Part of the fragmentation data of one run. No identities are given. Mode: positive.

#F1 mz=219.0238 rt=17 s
{"m_z": [84.0763, 95.0587, 104.0774, 104.1056, 105.8922, 109.0236, 129.1015, 130.0459, 149.9899, 175.0411, 177.0573, 184.0609, 208.1507, 219.0252], "I": [7, 6, 8, 80, 7, 7, 12, 8, 20, 5, 11, 5, 6, 100]}

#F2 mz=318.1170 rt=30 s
{"m_z": [84.0815, 110.0713, 132.1004, 136.0774, 137.0438, 142.0991, 143.1173, 147.1111, 165.0540, 182.0791, 189.1201, 202.0817, 229.1152, 316.1873], "I": [7, 4, 4, 16, 100, 4, 4, 9, 11, 52, 11, 5, 6, 4]}

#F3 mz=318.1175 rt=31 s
{"m_z": [84.0795, 123.0426, 132.0999, 136.0739, 137.0443, 138.0467, 147.0421, 147.0752, 147.1123, 157.1306, 165.0513, 182.0800, 183.0832, 189.1193], "I": [8, 8, 9, 21, 100, 10, 6, 7, 6, 7, 19, 44, 7, 8]}

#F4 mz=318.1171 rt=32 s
{"m_z": [86.0939, 123.0469, 129.0997, 132.0996, 136.0723, 137.0439, 143.1120, 147.0421, 147.0769, 147.1107, 165.0478, 182.0815, 183.0799, 189.1214], "I": [8, 7, 7, 11, 22, 100, 9, 10, 7, 17, 15, 40, 16, 29]}

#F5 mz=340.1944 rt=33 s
{"m_z": [86.0951, 110.0703, 132.0999, 133.1038, 136.0709, 158.0912, 159.0262, 175.1160, 189.1227, 207.0658, 211.1033, 251.1483, 274.0844, 338.1848], "I": [20, 5, 100, 15, 3, 3, 5, 4, 6, 5, 5, 3, 3, 5]}

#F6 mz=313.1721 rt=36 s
{"m_z": [95.0863, 119.0442, 123.0439, 132.0999, 133.1018, 136.0739, 165.0504, 166.0515, 177.1641, 182.0786, 183.0785, 241.0872, 265.2505, 311.2929], "I": [5, 7, 7, 35, 7, 43, 39, 6, 6, 100, 8, 5, 7, 25]}

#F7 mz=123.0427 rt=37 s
{"m_z": [84.0795, 94.0724, 95.0481, 105.0428, 123.0441], "I": [9, 10, 47, 13, 100]}

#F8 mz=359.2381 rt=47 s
{"m_z": [109.1016, 129.0982, 157.1300, 167.0778, 183.1114, 187.1080, 200.1395, 216.1046, 258.9970, 265.2516, 343.6807, 357.1243, 357.7224, 359.2429], "I": [13, 13, 13, 13, 16, 18, 22, 13, 16, 16, 13, 13, 19, 100]}

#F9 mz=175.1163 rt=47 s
{"m_z": [86.0937, 98.9726, 111.9841, 113.0651, 116.0665, 116.9772, 132.9572, 138.0303, 150.9671, 155.9702, 156.9781, 158.0775, 167.1015, 175.1142], "I": [17, 23, 18, 14, 17, 20, 42, 14, 38, 35, 14, 15, 14, 100]}

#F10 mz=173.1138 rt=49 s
{"m_z": [84.9595, 86.0958, 97.0262, 99.0419, 112.0502, 116.0668, 136.0242, 143.1161, 150.9675, 155.0715, 155.9707, 158.0944, 167.9663, 173.1125], "I": [97, 56, 73, 37, 42, 34, 27, 100, 51, 34, 67, 42, 36, 66]}

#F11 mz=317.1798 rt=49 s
{"m_z": [84.0807, 133.0588, 147.0750, 147.1107, 171.1117, 173.1266, 240.1348, 259.1685, 299.1671, 300.1621, 307.1673, 315.1052, 315.1914, 317.1766], "I": [89, 47, 39, 51, 57, 43, 44, 52, 47, 69, 73, 53, 47, 100]}

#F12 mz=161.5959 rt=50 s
{"m_z": [84.9558, 98.9723, 99.0794, 100.9774, 103.0528, 116.9856, 120.0790, 121.0775, 130.0954, 131.0497, 132.0800, 139.0855, 153.0815, 158.0863], "I": [3, 3, 3, 3, 3, 4, 100, 3, 9, 3, 5, 3, 10, 4]}

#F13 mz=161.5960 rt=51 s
{"m_z": [101.0052, 113.0881, 116.0666, 120.0797, 121.0834, 126.0714, 127.0741, 132.0768, 134.9977, 136.9499, 144.0607, 144.9742, 153.0850, 158.0883], "I": [4, 3, 9, 100, 11, 3, 3, 3, 4, 3, 3, 5, 6, 4]}

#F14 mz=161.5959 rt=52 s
{"m_z": [93.0700, 98.9735, 100.0704, 102.9698, 103.0488, 105.0487, 110.0713, 113.0662, 116.0695, 120.0790, 146.0733, 146.0934, 153.0835, 158.0854], "I": [5, 4, 5, 5, 11, 8, 5, 5, 10, 100, 6, 6, 12, 13]}

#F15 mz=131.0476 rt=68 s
{"m_z": [86.0973, 102.9674, 103.0535, 113.0567, 131.0449], "I": [14, 5, 100, 4, 22]}

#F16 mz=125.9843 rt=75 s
{"m_z": [84.9587], "I": [100]}

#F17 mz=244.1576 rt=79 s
{"m_z": [86.0966, 129.1018, 130.0471, 130.0828, 132.1000, 141.1006, 166.0823, 173.9813, 175.1185, 184.0964, 187.1066, 197.1242, 212.0884, 229.1143], "I": [24, 31, 26, 21, 27, 47, 36, 38, 22, 54, 54, 22, 100, 61]}

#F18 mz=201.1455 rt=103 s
{"m_z": [86.0957, 87.0990, 112.0848, 116.0713, 130.0983, 156.1075, 158.0898, 175.1154, 176.1162, 177.0068, 192.1181, 195.0129, 199.1780, 201.1453], "I": [100, 4, 9, 3, 4, 4, 5, 40, 5, 3, 3, 3, 4, 65]}

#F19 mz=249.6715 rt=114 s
{"m_z": [86.0956, 87.0985, 116.0692, 140.0801, 158.0903, 175.1169, 176.1199, 185.1010, 199.1783, 200.1821, 212.1398, 227.1732, 228.1747, 248.0993], "I": [100, 7, 4, 4, 4, 37, 4, 2, 97, 12, 3, 30, 5, 3]}

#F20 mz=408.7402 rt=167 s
{"m_z": [86.0959, 120.0790, 131.1163, 169.1314, 175.1158, 197.1262, 225.1203, 231.1085, 242.1478, 243.1520, 352.1961, 389.2162, 400.2291, 408.7390], "I": [44, 9, 21, 10, 8, 5, 9, 7, 64, 11, 8, 14, 5, 100]}

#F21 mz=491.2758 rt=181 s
{"m_z": [86.0955, 110.0704, 120.0784, 129.1002, 136.0741, 145.0591, 146.0633, 169.1323, 201.1223, 263.1388, 488.5755, 488.9106, 489.2314, 491.2778], "I": [24, 7, 23, 9, 13, 100, 8, 6, 10, 17, 27, 20, 14, 90]}

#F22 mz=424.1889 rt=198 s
{"m_z": [86.0969, 116.0707, 120.0785, 124.0730, 129.1010, 157.1337, 180.1005, 181.1038, 199.1850, 303.1680, 304.1729, 305.1686, 422.2525, 424.1834], "I": [7, 2, 5, 8, 3, 3, 100, 6, 3, 90, 12, 3, 3, 8]}

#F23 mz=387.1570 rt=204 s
{"m_z": [86.0978, 116.0682, 134.0973, 180.1004, 181.0894, 197.1285, 201.1241, 202.1168, 213.1218, 226.1192, 254.1497, 305.1836, 385.2091, 385.2357], "I": [10, 10, 11, 100, 6, 8, 8, 8, 7, 6, 7, 34, 14, 10]}

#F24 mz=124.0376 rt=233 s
{"m_z": [80.0479, 124.0387], "I": [4, 100]}

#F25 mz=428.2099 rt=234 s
{"m_z": [83.0530, 86.0951, 129.0707, 131.0830, 146.0251, 148.0235, 204.0678, 261.1151, 270.1779, 300.1687, 335.1565, 393.3074, 426.2300, 428.2079], "I": [5, 10, 5, 6, 100, 4, 7, 4, 4, 5, 7, 5, 5, 43]}

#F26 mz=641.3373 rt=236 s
{"m_z": [86.0946, 129.1013, 136.0747, 171.0743, 195.1142, 215.1030, 219.0764, 243.1286, 286.1371, 367.1579, 368.1652, 637.7490, 638.3316, 639.3297], "I": [95, 88, 33, 50, 38, 34, 32, 30, 35, 100, 42, 38, 32, 31]}

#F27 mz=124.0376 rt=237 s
{"m_z": [113.9622, 124.0391], "I": [8, 100]}

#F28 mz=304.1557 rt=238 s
{"m_z": [132.0096, 151.0542, 154.1212, 155.1260, 180.1018, 200.1661, 212.1107, 230.1100, 236.1351, 249.1880, 258.1530, 259.1439, 287.1245, 304.1553], "I": [6, 5, 8, 7, 13, 8, 9, 10, 6, 7, 8, 5, 8, 100]}

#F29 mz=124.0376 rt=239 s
{"m_z": [106.0265, 124.0369], "I": [6, 100]}

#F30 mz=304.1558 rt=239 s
{"m_z": [85.0093, 132.0065, 135.0812, 154.1202, 169.0712, 180.0963, 181.1113, 212.1040, 230.1215, 258.1073, 284.1293, 285.1226, 287.1334, 304.1555], "I": [4, 5, 5, 7, 5, 5, 4, 5, 7, 5, 4, 8, 11, 100]}

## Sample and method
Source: Mus musculus
Mass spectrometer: maXis
Preparation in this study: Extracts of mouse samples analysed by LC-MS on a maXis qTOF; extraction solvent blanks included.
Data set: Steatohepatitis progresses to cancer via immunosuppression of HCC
